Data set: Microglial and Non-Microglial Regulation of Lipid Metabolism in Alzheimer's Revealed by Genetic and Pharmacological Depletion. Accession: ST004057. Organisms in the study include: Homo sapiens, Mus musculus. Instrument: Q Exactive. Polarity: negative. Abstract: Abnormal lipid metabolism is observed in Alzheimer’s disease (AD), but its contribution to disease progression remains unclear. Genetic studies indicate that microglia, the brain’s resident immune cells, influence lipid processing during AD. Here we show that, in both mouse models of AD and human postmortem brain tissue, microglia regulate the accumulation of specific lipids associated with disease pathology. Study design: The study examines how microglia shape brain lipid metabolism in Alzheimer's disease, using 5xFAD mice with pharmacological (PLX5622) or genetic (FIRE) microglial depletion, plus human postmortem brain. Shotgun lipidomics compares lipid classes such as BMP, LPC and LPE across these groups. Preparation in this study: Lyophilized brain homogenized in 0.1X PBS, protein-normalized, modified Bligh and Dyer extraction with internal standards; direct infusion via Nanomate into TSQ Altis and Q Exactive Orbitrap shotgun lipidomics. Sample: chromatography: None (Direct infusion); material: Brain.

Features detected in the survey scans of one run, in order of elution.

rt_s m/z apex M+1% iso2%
68 970.917 4.6e4 - -
69 659.516 5.2e4 - -
69 575.460 6.0e4 - -
69 781.513 5.7e4 - -
70 688.598 6.0e4 - -
70 726.452 5.5e4 - -
70 574.494 5.4e4 - -
70 809.588 5.2e4 - -
70 751.425 4.7e4 - -
71 746.557 5.1e4 - -
72 546.311 5.9e4 - -
72 916.506 5.7e4 - -
72 532.296 5.6e4 - -
72 856.534 5.1e4 - -
72 850.567 4.7e4 - -
72 724.429 4.2e4 - -
73 690.577 4.8e4 - -
73 775.931 4.7e4 - -
73 754.512 4.4e4 - -
73 632.445 5.4e4 - -
73 823.540 4.7e4 - -
74 576.473 5.1e4 - -
74 545.318 4.6e4 - -
75 884.444 5.0e4 - -
76 675.938 5.6e4 - -
76 579.445 5.4e4 - -
77 783.569 5.3e4 - -
77 851.493 5.0e4 - -
78 594.960 5.6e4 - -
78 886.441 4.6e4 - -
79 500.325 5.9e4 - -
79 502.322 5.9e4 - -
79 769.499 5.8e4 - -
81 809.562 4.9e4 - -
81 820.539 4.6e4 - -
81 567.443 4.1e4 - -
81 814.719 4.1e4 - -
82 770.565 5.0e4 - -
82 620.942 3.8e4 - -
82 760.582 5.3e4 - -
